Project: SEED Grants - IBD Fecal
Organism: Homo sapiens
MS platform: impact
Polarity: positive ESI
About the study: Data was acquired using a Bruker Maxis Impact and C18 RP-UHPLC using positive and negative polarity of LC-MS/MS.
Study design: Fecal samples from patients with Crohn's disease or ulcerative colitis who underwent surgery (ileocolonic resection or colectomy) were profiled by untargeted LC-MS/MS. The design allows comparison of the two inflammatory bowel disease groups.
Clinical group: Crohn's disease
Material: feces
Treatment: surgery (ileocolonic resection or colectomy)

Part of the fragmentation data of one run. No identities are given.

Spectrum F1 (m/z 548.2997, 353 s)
349.082, 5.1%
510.095, 12.2%
528.110, 10.1%
529.107, 5.1%
530.293, 8.4%
531.307, 5.7%
532.301, 11.4%
546.117, 5.2%
548.299, 100.0%

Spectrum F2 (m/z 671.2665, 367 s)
550.280, 8.6%
568.292, 7.2%
630.238, 31.3%
631.247, 11.6%
648.251, 100.0%
649.254, 45.8%
650.252, 11.9%
651.263, 4.6%
666.257, 10.8%

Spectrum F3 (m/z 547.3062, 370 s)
135.116, 5.9%
147.116, 5.0%
154.047, 6.6%
161.132, 5.0%
163.146, 4.6%
175.149, 6.7%
215.177, 10.0%
225.160, 4.8%
229.159, 5.0%
236.093, 17.5%
295.242, 5.7%
297.256, 8.1%
302.141, 4.6%
321.255, 8.9%
322.264, 5.1%
330.173, 5.4%
339.269, 38.0%
340.272, 9.1%
357.279, 5.5%
382.203, 6.2%
384.216, 5.5%
410.229, 5.4%
492.312, 97.7%
493.314, 38.3%
494.320, 9.6%
504.280, 10.7%
514.288, 6.3%
520.290, 8.5%
520.792, 11.5%
521.288, 5.7%
522.286, 8.5%
530.258, 12.8%
531.256, 5.2%
532.303, 100.0%
533.306, 22.5%
538.299, 7.2%

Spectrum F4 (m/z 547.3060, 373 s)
136.035, 5.5%
161.135, 5.2%
201.166, 7.4%
211.149, 6.3%
215.175, 5.0%
225.164, 5.1%
241.191, 4.8%
257.191, 6.1%
321.257, 6.7%
339.270, 14.0%
492.311, 63.7%
493.317, 12.4%
510.091, 11.7%
514.293, 10.5%
520.281, 5.3%
521.298, 5.6%
528.110, 5.0%
530.250, 7.2%
530.292, 5.1%
532.304, 100.0%
533.309, 20.0%
538.278, 5.0%

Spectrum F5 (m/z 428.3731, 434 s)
83.087, 3.7%
165.088, 5.1%
309.280, 100.0%
310.283, 21.4%
339.223, 10.2%
357.232, 9.9%
358.230, 5.9%

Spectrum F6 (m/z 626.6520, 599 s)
190.901, 12.9%
269.940, 2.4%
287.943, 3.1%
289.941, 4.6%
331.948, 2.3%
353.953, 3.9%
393.969, 2.7%
415.969, 2.7%
456.989, 4.5%
457.991, 2.3%
475.988, 2.3%
476.993, 4.9%
477.987, 4.2%
478.994, 7.3%
540.004, 6.0%
541.008, 20.6%
542.012, 6.9%
559.025, 7.1%
622.025, 4.9%
623.032, 100.0%
624.034, 78.1%
625.043, 10.5%

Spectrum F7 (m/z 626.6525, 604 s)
190.902, 7.8%
245.937, 3.1%
287.944, 2.4%
331.951, 2.5%
353.961, 2.5%
394.975, 3.7%
395.970, 3.6%
415.971, 2.3%
456.983, 2.8%
457.999, 2.4%
458.985, 2.4%
475.995, 2.5%
476.989, 2.2%
477.990, 5.5%
478.996, 7.0%
540.000, 4.7%
541.010, 16.9%
542.011, 6.1%
558.008, 2.9%
559.024, 6.0%
560.017, 2.8%
622.032, 3.0%
623.032, 100.0%
624.034, 88.6%
625.037, 9.0%

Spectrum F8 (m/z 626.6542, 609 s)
190.900, 5.2%
204.978, 2.1%
247.932, 2.3%
290.928, 2.0%
331.957, 3.7%
333.947, 2.6%
393.970, 2.3%
394.971, 2.4%
415.977, 3.0%
455.991, 4.2%
457.991, 2.6%
476.995, 5.2%
478.000, 3.2%
478.993, 7.6%
479.998, 2.4%
540.007, 5.7%
541.011, 16.1%
542.012, 6.4%
559.020, 4.7%
560.019, 2.6%
622.028, 4.1%
623.032, 100.0%
624.032, 77.7%
625.038, 7.6%

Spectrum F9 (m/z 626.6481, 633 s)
190.903, 6.5%
289.941, 2.5%
331.955, 4.6%
332.955, 2.3%
351.970, 2.4%
352.954, 2.8%
393.976, 3.3%
394.971, 3.5%
415.977, 2.2%
416.975, 2.9%
456.992, 4.9%
457.988, 2.2%
476.994, 4.1%
477.993, 5.2%
478.995, 6.3%
479.990, 2.9%
540.007, 5.2%
541.008, 13.2%
542.012, 6.6%
559.017, 6.8%
560.024, 2.5%
622.043, 3.2%
623.032, 100.0%
624.033, 71.8%
625.040, 8.9%
